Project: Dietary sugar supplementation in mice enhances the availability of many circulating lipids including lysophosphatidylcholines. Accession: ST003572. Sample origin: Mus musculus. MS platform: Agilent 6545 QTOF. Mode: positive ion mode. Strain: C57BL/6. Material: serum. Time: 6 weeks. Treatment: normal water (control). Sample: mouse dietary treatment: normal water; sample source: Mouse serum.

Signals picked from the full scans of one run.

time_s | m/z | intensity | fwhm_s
1466 | 233.2 | 2.7e3 | 6
1466 | 193.2 | 2.7e3 | 6
1467 | 666.6 | 1.8e6 | 3
1467 | 369.4 | 1.3e6 | 6
1467 | 649.6 | 5.8e3 | 5
1467 | 215.2 | 4.6e3 | 5
1467 | 201.2 | 3.0e3 | 5
1467 | 287.3 | 2.9e3 | 6
1467 | 217.2 | 2.7e3 | 6
1467 | 273.3 | 2.4e3 | 6
1467 | 165.2 | 2.2e3 | 6
1468 | 386.4 | 3.7e3 | 7
1470 | 862.8 | 6.7e3 | 5
1471 | 671.6 | 6.1e3 | 12
1471 | 1320.2 | 4.2e3 | 7
1471 | 888.8 | 3.8e3 | 5
1471 | 692.6 | 8.3e4 | 5
1471 | 933.9 | 2.4e3 | 7
1472 | 906.9 | 4.4e3 | 5
1473 | 397.4 | 1.4e4 | 5
1473 | 932.9 | 3.5e3 | 7
1473 | 697.6 | 2.6e3 | 4
1473 | 718.7 | 2.5e4 | 4
1473 | 958.9 | 2.7e3 | 7
1473 | 914.9 | 2.3e3 | 5
1473 | 964.9 | 2.2e3 | 5
1474 | 938.9 | 3.7e3 | 5
1475 | 383.4 | 9.7e3 | 2
1478 | 680.6 | 5.3e4 | 5
1478 | 383.4 | 4.3e4 | 5
1478 | 685.6 | 2.5e3 | 5
1483 | 864.8 | 4.9e3 | 3
1483 | 934.9 | 3.3e3 | 4
1484 | 694.7 | 1.4e4 | 4
1484 | 397.4 | 1.1e4 | 4
1484 | 890.9 | 1.0e4 | 4
1484 | 916.9 | 6.3e3 | 4
1484 | 960.9 | 6.1e3 | 4
1484 | 986.9 | 3.8e3 | 4
1485 | 1324.2 | 3.3e3 | 5
